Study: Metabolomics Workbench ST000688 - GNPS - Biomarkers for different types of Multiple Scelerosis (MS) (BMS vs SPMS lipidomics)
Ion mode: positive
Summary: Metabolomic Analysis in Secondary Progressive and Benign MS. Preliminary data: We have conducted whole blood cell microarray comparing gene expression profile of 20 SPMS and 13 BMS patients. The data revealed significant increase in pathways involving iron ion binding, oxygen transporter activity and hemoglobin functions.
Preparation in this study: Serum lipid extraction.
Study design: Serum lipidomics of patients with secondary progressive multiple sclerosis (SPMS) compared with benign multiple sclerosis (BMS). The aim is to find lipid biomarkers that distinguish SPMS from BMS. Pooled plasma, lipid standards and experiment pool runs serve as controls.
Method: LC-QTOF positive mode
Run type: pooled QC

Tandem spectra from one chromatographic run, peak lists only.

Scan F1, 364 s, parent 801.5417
| m/z | rel. int. |
|---|---|
| 124.9983 | 3 |
| 184.0730 | 100 |
| 219.1743 | 79 |
| 444.2234 | 3 |
| 478.3237 | 4 |
| 500.3238 | 4 |
| 502.3307 | 33 |
| 503.3367 | 4 |
| 573.4847 | 3 |
| 595.4719 | 16 |
| 599.5055 | 8 |
| 618.5264 | 21 |
| 619.4713 | 4 |
| 661.4184 | 3 |
| 661.4304 | 8 |
| 661.9221 | 5 |
| 664.2722 | 7 |
| 682.4571 | 8 |
| 719.4646 | 7 |
| 742.5156 | 34 |
| 761.4343 | 3 |
| 778.5348 | 7 |
| 781.5434 | 3 |
| 784.5244 | 12 |
| 798.5698 | 10 |
| 798.9499 | 3 |
| 799.0109 | 3 |
| 799.0266 | 4 |

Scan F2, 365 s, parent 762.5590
| m/z | rel. int. |
|---|---|
| 164.0071 | 11 |
| 184.0737 | 38 |
| 185.0755 | 6 |
| 186.0771 | 5 |
| 447.2570 | 3 |
| 476.3180 | 4 |
| 478.3376 | 4 |
| 500.3109 | 8 |
| 502.3335 | 7 |
| 503.3306 | 4 |
| 557.4891 | 11 |
| 573.4869 | 17 |
| 574.5017 | 5 |
| 577.5300 | 4 |
| 579.4700 | 4 |
| 579.4931 | 24 |
| 599.4998 | 18 |
| 600.5120 | 5 |
| 621.4854 | 100 |
| 622.9387 | 6 |
| 639.5108 | 4 |
| 703.4680 | 63 |
| 704.5717 | 5 |
| 719.4606 | 39 |

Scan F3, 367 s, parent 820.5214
| m/z | rel. int. |
|---|---|
| 162.9560 | 2 |
| 184.0732 | 6 |
| 185.0771 | 1 |
| 198.0882 | 1 |
| 599.5074 | 1 |
| 622.4922 | 1 |
| 637.4594 | 2 |
| 733.5583 | 1 |
| 746.4766 | 1 |
| 761.4526 | 19 |
| 820.5282 | 100 |

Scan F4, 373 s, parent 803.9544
| m/z | rel. int. |
|---|---|
| 86.0961 | 3 |
| 146.9809 | 5 |
| 184.0727 | 24 |
| 185.0761 | 4 |
| 313.2738 | 2 |
| 489.2409 | 2 |
| 599.5031 | 10 |
| 621.4852 | 91 |
| 732.6149 | 3 |
| 745.4779 | 100 |
| 783.5742 | 5 |
| 801.9884 | 4 |

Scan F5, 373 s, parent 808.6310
| m/z | rel. int. |
|---|---|
| 86.0973 | 2 |
| 124.9996 | 5 |
| 184.0728 | 100 |
| 185.0756 | 38 |
| 186.0773 | 16 |
| 805.9759 | 10 |

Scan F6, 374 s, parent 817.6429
| m/z | rel. int. |
|---|---|
| 86.0970 | 6 |
| 125.0004 | 2 |
| 184.0728 | 34 |
| 185.0760 | 7 |
| 186.0758 | 2 |
| 198.0880 | 3 |
| 478.3366 | 1 |
| 550.3285 | 1 |
| 621.4861 | 1 |
| 633.4780 | 1 |
| 634.4893 | 2 |
| 645.4881 | 6 |
| 646.4896 | 2 |
| 746.5700 | 7 |
| 757.4988 | 1 |
| 758.4786 | 3 |
| 759.5717 | 4 |
| 769.4784 | 4 |
| 770.4799 | 1 |
| 770.5033 | 1 |
| 771.4915 | 1 |
| 804.5560 | 4 |
| 805.5511 | 1 |
| 806.5687 | 12 |
| 807.5709 | 3 |
| 808.5822 | 5 |
| 814.9385 | 1 |
| 817.6431 | 100 |

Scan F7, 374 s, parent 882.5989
| m/z | rel. int. |
|---|---|
| 184.0727 | 18 |
| 605.5496 | 68 |
| 645.4932 | 5 |
| 769.4810 | 5 |
| 782.5676 | 5 |
| 783.5766 | 6 |
| 822.5200 | 2 |
| 828.5489 | 4 |
| 864.6487 | 2 |
| 865.5809 | 10 |
| 882.6022 | 100 |

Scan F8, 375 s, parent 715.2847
| m/z | rel. int. |
|---|---|
| 125.0001 | 5 |
| 184.0726 | 88 |
| 184.0868 | 14 |
| 574.4898 | 100 |

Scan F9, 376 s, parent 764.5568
| m/z | rel. int. |
|---|---|
| 184.0727 | 5 |
| 579.5341 | 17 |
| 623.5032 | 100 |

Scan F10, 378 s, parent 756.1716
| m/z | rel. int. |
|---|---|
| 184.0733 | 100 |
| 185.0750 | 4 |

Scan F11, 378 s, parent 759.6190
| m/z | rel. int. |
|---|---|
| 86.0981 | 4 |
| 125.0004 | 9 |
| 184.0732 | 100 |
| 184.9572 | 7 |
| 185.0754 | 33 |
| 497.3432 | 3 |
| 757.1315 | 12 |

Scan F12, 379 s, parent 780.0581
| m/z | rel. int. |
|---|---|
| 146.9816 | 13 |
| 184.0732 | 13 |
| 575.5031 | 22 |
| 597.4847 | 76 |
| 721.4769 | 100 |

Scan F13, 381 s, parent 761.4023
| m/z | rel. int. |
|---|---|
| 124.9994 | 3 |
| 184.0730 | 100 |
| 185.0759 | 49 |
| 186.0774 | 37 |
| 187.0800 | 5 |
| 759.1285 | 5 |

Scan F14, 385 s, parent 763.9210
| m/z | rel. int. |
|---|---|
| 184.0726 | 25 |
| 185.0757 | 8 |
| 186.0775 | 11 |
| 187.0805 | 4 |
| 575.5035 | 4 |
| 579.5352 | 100 |
| 623.5038 | 88 |

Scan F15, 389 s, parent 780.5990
| m/z | rel. int. |
|---|---|
| 146.9812 | 13 |
| 184.0726 | 49 |
| 575.5027 | 21 |
| 597.4844 | 81 |
| 721.4767 | 100 |
| 778.0313 | 5 |

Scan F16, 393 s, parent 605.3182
| m/z | rel. int. |
|---|---|
| 117.0097 | 9 |
| 570.4574 | 1 |
| 575.3035 | 35 |
| 605.3142 | 100 |

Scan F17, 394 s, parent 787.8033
| m/z | rel. int. |
|---|---|
| 124.9998 | 2 |
| 184.0735 | 100 |
| 185.0765 | 42 |
| 186.0777 | 31 |
| 187.0806 | 4 |
| 785.0616 | 5 |

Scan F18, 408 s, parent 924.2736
| m/z | rel. int. |
|---|---|
| 146.9793 | 1 |
| 147.0640 | 2 |
| 184.0703 | 1 |
| 221.0856 | 2 |
| 223.0611 | 3 |
| 266.9998 | 3 |
| 281.0496 | 9 |
| 297.0828 | 2 |
| 341.0165 | 6 |
| 355.0703 | 30 |
| 371.1020 | 27 |
| 400.9782 | 1 |
| 429.0869 | 21 |
| 445.1191 | 24 |
| 503.1097 | 3 |
| 519.1370 | 2 |
| 577.1206 | 2 |
| 651.1499 | 3 |
| 782.5900 | 4 |
| 889.2367 | 17 |
| 889.2563 | 3 |
| 924.2761 | 100 |

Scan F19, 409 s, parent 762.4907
| m/z | rel. int. |
|---|---|
| 86.0977 | 2 |
| 124.9998 | 5 |
| 184.0731 | 100 |
| 185.0760 | 56 |
| 186.0778 | 29 |
| 760.1349 | 9 |

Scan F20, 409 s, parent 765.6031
| m/z | rel. int. |
|---|---|
| 124.9987 | 1 |
| 184.0731 | 17 |
| 185.0760 | 8 |
| 186.0774 | 9 |
| 187.0812 | 3 |
| 188.0823 | 1 |
| 386.2769 | 1 |
| 580.5377 | 7 |
| 624.5196 | 1 |
| 625.5281 | 1 |
| 706.4905 | 1 |
| 762.5887 | 3 |
| 763.1293 | 1 |
| 765.6013 | 100 |

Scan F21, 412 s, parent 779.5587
| m/z | rel. int. |
|---|---|
| 184.0721 | 4 |
| 387.2832 | 1 |
| 388.2898 | 2 |
| 389.2960 | 1 |
| 390.2950 | 1 |
| 391.2776 | 1 |
| 419.2555 | 2 |
| 445.2766 | 1 |
| 478.3291 | 9 |
| 479.3347 | 1 |
| 491.2986 | 1 |
| 504.3437 | 10 |
| 505.3479 | 2 |
| 577.5185 | 4 |
| 578.5179 | 1 |
| 596.5377 | 8 |
| 607.5687 | 6 |
| 610.5283 | 1 |
| 638.5559 | 8 |
| 651.4374 | 5 |
| 651.9388 | 3 |
| 666.2747 | 1 |
| 720.5289 | 15 |
| 739.4584 | 1 |
| 740.4669 | 1 |
| 761.6111 | 1 |
| 777.0714 | 1 |
| 779.5606 | 100 |

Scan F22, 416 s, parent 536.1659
| m/z | rel. int. |
|---|---|
| 73.0484 | 4 |
| 147.0650 | 10 |
| 149.0452 | 8 |
| 207.0318 | 3 |
| 221.0853 | 7 |
| 223.0637 | 8 |
| 225.0420 | 3 |
| 248.9883 | 2 |
| 281.0526 | 100 |
| 283.0259 | 3 |
| 297.0845 | 5 |
| 299.0625 | 28 |
| 326.9684 | 13 |
| 341.0155 | 14 |
| 344.9740 | 4 |
| 359.0254 | 2 |
| 415.0385 | 28 |
| 503.1070 | 43 |
| 519.1417 | 26 |
| 536.1652 | 96 |

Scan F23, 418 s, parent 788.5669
| m/z | rel. int. |
|---|---|
| 86.0973 | 2 |
| 124.9999 | 6 |
| 184.0730 | 100 |
| 185.0757 | 57 |
| 186.0776 | 31 |
| 786.0691 | 11 |

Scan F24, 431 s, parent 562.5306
| m/z | rel. int. |
|---|---|
| 81.0779 | 1 |
| 89.0593 | 1 |
| 95.0871 | 2 |
| 121.1006 | 1 |
| 177.1118 | 2 |
| 195.1227 | 17 |
| 261.2587 | 1 |
| 262.2611 | 1 |
| 264.2684 | 10 |
| 279.2687 | 2 |
| 280.2696 | 5 |
| 281.0506 | 4 |
| 282.2829 | 24 |
| 300.2935 | 3 |
| 363.3117 | 2 |
| 377.3250 | 4 |
| 544.5068 | 12 |
| 562.5337 | 100 |

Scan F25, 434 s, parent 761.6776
| m/z | rel. int. |
|---|---|
| 124.9995 | 2 |
| 184.0732 | 100 |
| 185.0760 | 26 |
| 186.0773 | 9 |
| 743.6331 | 3 |

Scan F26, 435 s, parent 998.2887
| m/z | rel. int. |
|---|---|
| 149.0471 | 1 |
| 184.0736 | 9 |
| 185.0762 | 4 |
| 186.0777 | 2 |
| 221.0822 | 1 |
| 223.0636 | 2 |
| 266.9988 | 2 |
| 281.0500 | 6 |
| 285.0126 | 1 |
| 297.0835 | 2 |
| 299.0633 | 1 |
| 341.0196 | 6 |
| 355.0699 | 21 |
| 359.0309 | 1 |
| 371.1017 | 22 |
| 415.0425 | 2 |
| 429.0877 | 17 |
| 445.1206 | 14 |
| 503.1078 | 9 |
| 519.1392 | 4 |
| 593.1603 | 1 |
| 651.1395 | 1 |
| 725.1638 | 1 |
| 814.6265 | 3 |
| 815.6315 | 1 |
| 963.2560 | 13 |
| 981.5773 | 2 |
| 998.2895 | 100 |

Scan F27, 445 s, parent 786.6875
| m/z | rel. int. |
|---|---|
| 125.0001 | 3 |
| 184.0735 | 100 |
| 185.0764 | 18 |
| 768.6481 | 4 |
| 784.1184 | 3 |

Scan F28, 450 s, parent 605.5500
| m/z | rel. int. |
|---|---|
| 57.0726 | 3 |
| 147.0200 | 3 |
| 147.1165 | 3 |
| 159.0786 | 5 |
| 193.0407 | 4 |
| 197.1335 | 3 |
| 205.0403 | 4 |
| 213.1629 | 6 |
| 215.1427 | 12 |
| 223.0512 | 24 |
| 225.0666 | 3 |
| 241.0633 | 6 |
| 243.1734 | 6 |
| 264.2672 | 3 |
| 265.2698 | 3 |
| 271.2053 | 31 |
| 279.1147 | 78 |
| 297.1254 | 12 |
| 305.0346 | 4 |
| 335.1767 | 63 |
| 343.0856 | 9 |
| 361.1002 | 5 |
| 399.1486 | 4 |
| 417.1571 | 4 |
| 437.1268 | 4 |
| 493.1906 | 9 |
| 549.2554 | 14 |
| 605.5504 | 100 |

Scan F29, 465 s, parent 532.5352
| m/z | rel. int. |
|---|---|
| 89.0592 | 6 |
| 133.0848 | 8 |
| 151.0956 | 58 |
| 333.3007 | 5 |
| 347.3114 | 3 |
| 515.4201 | 3 |
| 532.5305 | 100 |

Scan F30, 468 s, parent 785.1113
| m/z | rel. int. |
|---|---|
| 184.0726 | 100 |
| 185.0767 | 3 |
| 602.5280 | 3 |
| 726.5159 | 2 |
| 767.6606 | 3 |
| 783.1140 | 2 |

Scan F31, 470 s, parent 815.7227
| m/z | rel. int. |
|---|---|
| 124.9994 | 2 |
| 184.0733 | 100 |
| 185.0760 | 33 |
| 186.0777 | 12 |
| 797.6831 | 6 |
| 813.0692 | 3 |

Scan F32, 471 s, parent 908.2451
| m/z | rel. int. |
|---|---|
| 147.0648 | 1 |
| 198.0889 | 1 |
| 223.0645 | 2 |
| 225.0412 | 1 |
| 266.9978 | 2 |
| 281.0529 | 5 |
| 285.0078 | 1 |
| 297.0824 | 2 |
| 299.0616 | 1 |
| 341.0175 | 6 |
| 355.0696 | 23 |
| 359.0324 | 1 |
| 371.1019 | 23 |
| 415.0381 | 1 |
| 429.0891 | 12 |
| 445.1214 | 16 |
| 447.0939 | 1 |
| 503.1123 | 1 |
| 519.1409 | 3 |
| 521.1202 | 1 |
| 609.3426 | 1 |
| 809.6595 | 1 |
| 810.6558 | 1 |
| 826.6362 | 1 |
| 837.6520 | 1 |
| 848.1193 | 1 |
| 850.6735 | 1 |
| 908.2405 | 100 |

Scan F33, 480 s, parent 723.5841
| m/z | rel. int. |
|---|---|
| 162.9476 | 1 |
| 222.0219 | 1 |
| 262.2514 | 2 |
| 264.2688 | 1 |
| 313.2731 | 6 |
| 321.2083 | 1 |
| 339.2901 | 4 |
| 355.1928 | 2 |
| 369.3507 | 1 |
| 417.3155 | 5 |
| 417.8157 | 2 |
| 426.3180 | 17 |
| 426.3425 | 1 |
| 426.8206 | 6 |
| 435.3202 | 1 |
| 495.2716 | 4 |
| 504.2797 | 1 |
| 530.3261 | 1 |
| 551.3421 | 1 |
| 577.5222 | 8 |
| 591.3738 | 2 |
| 604.5413 | 1 |
| 607.4057 | 3 |
| 650.5544 | 1 |
| 663.4522 | 7 |
| 663.4863 | 2 |
| 664.4579 | 1 |
| 723.5808 | 100 |

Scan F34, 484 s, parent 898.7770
| m/z | rel. int. |
|---|---|
| 86.0971 | 4 |
| 184.0746 | 3 |
| 198.0882 | 3 |
| 693.6203 | 7 |
| 715.6008 | 25 |
| 827.7075 | 4 |
| 839.5944 | 100 |
| 895.7764 | 3 |
| 898.7730 | 74 |

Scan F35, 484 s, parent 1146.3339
| m/z | rel. int. |
|---|---|
| 266.9977 | 1 |
| 281.0495 | 3 |
| 295.1048 | 1 |
| 297.0864 | 1 |
| 299.0625 | 1 |
| 341.0176 | 4 |
| 355.0702 | 15 |
| 359.0293 | 2 |
| 371.1013 | 16 |
| 415.0354 | 1 |
| 429.0905 | 13 |
| 445.1200 | 11 |
| 503.1100 | 4 |
| 519.1321 | 2 |
| 651.1473 | 1 |
| 693.6149 | 1 |
| 715.5977 | 2 |
| 823.6786 | 1 |
| 835.6656 | 3 |
| 836.1653 | 1 |
| 836.6531 | 1 |
| 836.6701 | 2 |
| 839.5886 | 3 |
| 889.2490 | 2 |
| 898.6608 | 2 |
| 1111.2932 | 11 |
| 1146.3271 | 100 |

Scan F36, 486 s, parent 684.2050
| m/z | rel. int. |
|---|---|
| 73.0489 | 1 |
| 147.0651 | 1 |
| 207.0330 | 2 |
| 221.0837 | 5 |
| 225.0479 | 1 |
| 266.9976 | 2 |
| 281.0535 | 3 |
| 285.0056 | 1 |
| 295.1033 | 1 |
| 299.0612 | 2 |
| 324.9890 | 1 |
| 341.0202 | 17 |
| 355.0705 | 14 |
| 359.0293 | 4 |
| 400.9838 | 3 |
| 429.0897 | 30 |
| 445.1251 | 1 |
| 475.0043 | 1 |
| 489.0461 | 1 |
| 489.0628 | 1 |
| 602.5240 | 1 |
| 651.1552 | 1 |
| 666.6294 | 2 |
| 682.0271 | 1 |
| 684.2032 | 100 |

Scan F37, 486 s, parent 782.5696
| m/z | rel. int. |
|---|---|
| 146.9821 | 1 |
| 184.0730 | 16 |
| 264.2692 | 1 |
| 265.2719 | 1 |
| 266.2804 | 1 |
| 363.2898 | 2 |
| 420.3219 | 1 |
| 446.3328 | 1 |
| 577.5216 | 1 |
| 599.4990 | 4 |
| 599.5607 | 1 |
| 602.6157 | 1 |
| 620.6325 | 1 |
| 641.5965 | 1 |
| 723.4963 | 5 |
| 723.5537 | 1 |
| 782.5696 | 100 |

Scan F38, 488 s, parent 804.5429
| m/z | rel. int. |
|---|---|
| 184.0728 | 100 |
| 185.0763 | 35 |
| 186.0781 | 20 |
| 187.0815 | 3 |
| 414.2741 | 2 |
| 621.4883 | 8 |
| 745.4807 | 9 |
| 786.6829 | 6 |
| 804.5507 | 69 |

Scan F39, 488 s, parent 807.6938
| m/z | rel. int. |
|---|---|
| 184.0734 | 3 |
| 594.6132 | 2 |
| 600.6115 | 1 |
| 618.6171 | 1 |
| 624.5078 | 2 |
| 624.5698 | 2 |
| 624.6251 | 9 |
| 748.4970 | 2 |
| 748.6201 | 30 |
| 805.0265 | 1 |
| 807.6928 | 100 |

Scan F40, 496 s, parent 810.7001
| m/z | rel. int. |
|---|---|
| 86.0980 | 3 |
| 124.9985 | 3 |
| 146.9816 | 7 |
| 184.0725 | 78 |
| 264.2678 | 8 |
| 605.5472 | 7 |
| 626.5161 | 3 |
| 626.5912 | 7 |
| 627.5293 | 20 |
| 627.5881 | 49 |
| 630.6163 | 19 |
| 648.6321 | 8 |
| 669.6136 | 6 |
| 750.5793 | 6 |
| 751.5270 | 31 |
| 751.5801 | 100 |
| 792.6558 | 4 |

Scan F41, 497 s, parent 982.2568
| m/z | rel. int. |
|---|---|
| 223.0626 | 1 |
| 266.9993 | 2 |
| 281.0493 | 4 |
| 285.0089 | 1 |
| 297.0806 | 2 |
| 299.0620 | 2 |
| 341.0170 | 5 |
| 355.0698 | 20 |
| 359.0261 | 1 |
| 359.0402 | 1 |
| 371.1017 | 20 |
| 373.0739 | 1 |
| 415.0352 | 1 |
| 429.0880 | 11 |
| 445.1200 | 14 |
| 447.1081 | 1 |
| 503.1063 | 1 |
| 519.1403 | 3 |
| 521.1226 | 1 |
| 595.1399 | 1 |
| 907.7008 | 1 |
| 922.6321 | 4 |
| 924.6768 | 1 |
| 952.1661 | 1 |
| 982.2585 | 100 |

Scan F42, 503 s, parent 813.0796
| m/z | rel. int. |
|---|---|
| 184.0734 | 100 |
| 252.2687 | 3 |
| 264.2689 | 34 |
| 265.2729 | 9 |
| 282.2811 | 5 |
| 614.6224 | 7 |
| 615.6280 | 8 |
| 616.6396 | 3 |
| 617.6443 | 2 |
| 632.6342 | 25 |
| 633.6411 | 31 |
| 650.6444 | 4 |
| 651.6453 | 4 |
| 794.6905 | 46 |
| 795.6926 | 75 |

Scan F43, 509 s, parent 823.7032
| m/z | rel. int. |
|---|---|
| 184.0733 | 2 |
| 595.4727 | 3 |
| 640.5994 | 54 |
| 640.6467 | 3 |
| 764.5919 | 100 |
| 821.0254 | 2 |

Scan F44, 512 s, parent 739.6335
| m/z | rel. int. |
|---|---|
| 59.0621 | 10 |
| 147.1201 | 1 |
| 282.2785 | 1 |
| 369.3474 | 3 |
| 370.3525 | 1 |
| 370.3665 | 1 |
| 427.3277 | 1 |
| 467.3690 | 1 |
| 556.5038 | 2 |
| 556.5272 | 1 |
| 644.5963 | 3 |
| 680.5057 | 6 |
| 704.5690 | 1 |
| 722.5211 | 1 |
| 739.6365 | 100 |

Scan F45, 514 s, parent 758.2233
| m/z | rel. int. |
|---|---|
| 147.0649 | 2 |
| 149.0446 | 1 |
| 184.0726 | 15 |
| 207.0318 | 1 |
| 221.0831 | 4 |
| 225.0417 | 1 |
| 239.0944 | 1 |
| 266.9985 | 1 |
| 281.0501 | 18 |
| 295.1016 | 1 |
| 299.0606 | 5 |
| 324.9856 | 1 |
| 326.9660 | 1 |
| 341.0176 | 8 |
| 355.0693 | 6 |
| 359.0274 | 2 |
| 400.9809 | 1 |
| 415.0365 | 6 |
| 429.0892 | 11 |
| 475.0028 | 1 |
| 503.1067 | 16 |
| 741.1921 | 1 |
| 755.7799 | 1 |
| 758.2225 | 100 |

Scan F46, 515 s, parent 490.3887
| m/z | rel. int. |
|---|---|
| 100.1110 | 40 |
| 100.1215 | 16 |
| 147.0627 | 4 |
| 149.0237 | 13 |
| 162.9450 | 14 |
| 223.0620 | 11 |
| 341.0086 | 50 |
| 342.0159 | 80 |
| 430.0938 | 100 |

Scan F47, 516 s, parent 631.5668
| m/z | rel. int. |
|---|---|
| 250.2519 | 10 |
| 251.2567 | 8 |
| 262.2524 | 100 |
| 263.2557 | 90 |
| 264.2684 | 7 |
| 265.2711 | 7 |
| 280.2628 | 18 |
| 281.2662 | 11 |
| 368.3886 | 2 |
| 369.3914 | 3 |
| 601.6098 | 12 |
| 613.6111 | 39 |
| 629.5927 | 3 |
| 631.5652 | 16 |

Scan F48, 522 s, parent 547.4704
| m/z | rel. int. |
|---|---|
| 57.0732 | 1 |
| 67.0552 | 2 |
| 81.0712 | 1 |
| 95.0857 | 2 |
| 123.1213 | 1 |
| 153.1215 | 1 |
| 163.1493 | 1 |
| 211.2056 | 2 |
| 291.2332 | 1 |
| 305.1394 | 2 |
| 547.4717 | 100 |

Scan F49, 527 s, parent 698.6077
| m/z | rel. int. |
|---|---|
| 135.1156 | 3 |
| 147.1164 | 2 |
| 161.1315 | 4 |
| 175.1477 | 5 |
| 217.1972 | 2 |
| 243.2098 | 2 |
| 247.2387 | 2 |
| 287.2707 | 3 |
| 295.2255 | 3 |
| 369.3521 | 100 |
| 370.3555 | 13 |
| 371.3576 | 9 |
| 549.4708 | 2 |
| 563.4880 | 4 |
| 645.5616 | 2 |
| 663.5709 | 7 |
| 681.5776 | 2 |
| 698.6154 | 56 |

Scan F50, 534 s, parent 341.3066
| m/z | rel. int. |
|---|---|
| 57.0366 | 1 |
| 57.0723 | 4 |
| 69.0703 | 3 |
| 71.0925 | 3 |
| 85.1033 | 2 |
| 95.0837 | 1 |
| 123.1128 | 1 |
| 153.0665 | 1 |
| 165.0687 | 3 |
| 215.0235 | 3 |
| 228.0971 | 2 |
| 229.0455 | 2 |
| 247.0534 | 2 |
| 251.0444 | 2 |
| 265.0180 | 3 |
| 265.0663 | 5 |
| 281.0497 | 19 |
| 281.2385 | 1 |
| 281.2503 | 1 |
| 285.2752 | 2 |
| 299.0607 | 6 |
| 301.1420 | 4 |
| 341.3042 | 100 |

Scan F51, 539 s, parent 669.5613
| m/z | rel. int. |
|---|---|
| 133.0988 | 2 |
| 135.1186 | 1 |
| 147.1154 | 2 |
| 149.1320 | 1 |
| 163.1482 | 1 |
| 175.1464 | 1 |
| 183.1207 | 1 |
| 215.1826 | 1 |
| 219.2130 | 1 |
| 230.2403 | 1 |
| 233.2257 | 2 |
| 235.2363 | 1 |
| 247.2393 | 1 |
| 259.2442 | 1 |
| 273.2578 | 1 |
| 283.2270 | 3 |
| 287.2714 | 2 |
| 301.2169 | 5 |
| 313.2830 | 1 |
| 339.2337 | 1 |
| 367.3394 | 1 |
| 369.3521 | 29 |
| 381.2789 | 2 |
| 557.4424 | 2 |
| 634.5839 | 2 |
| 651.6378 | 1 |
| 667.3896 | 2 |
| 669.5594 | 100 |
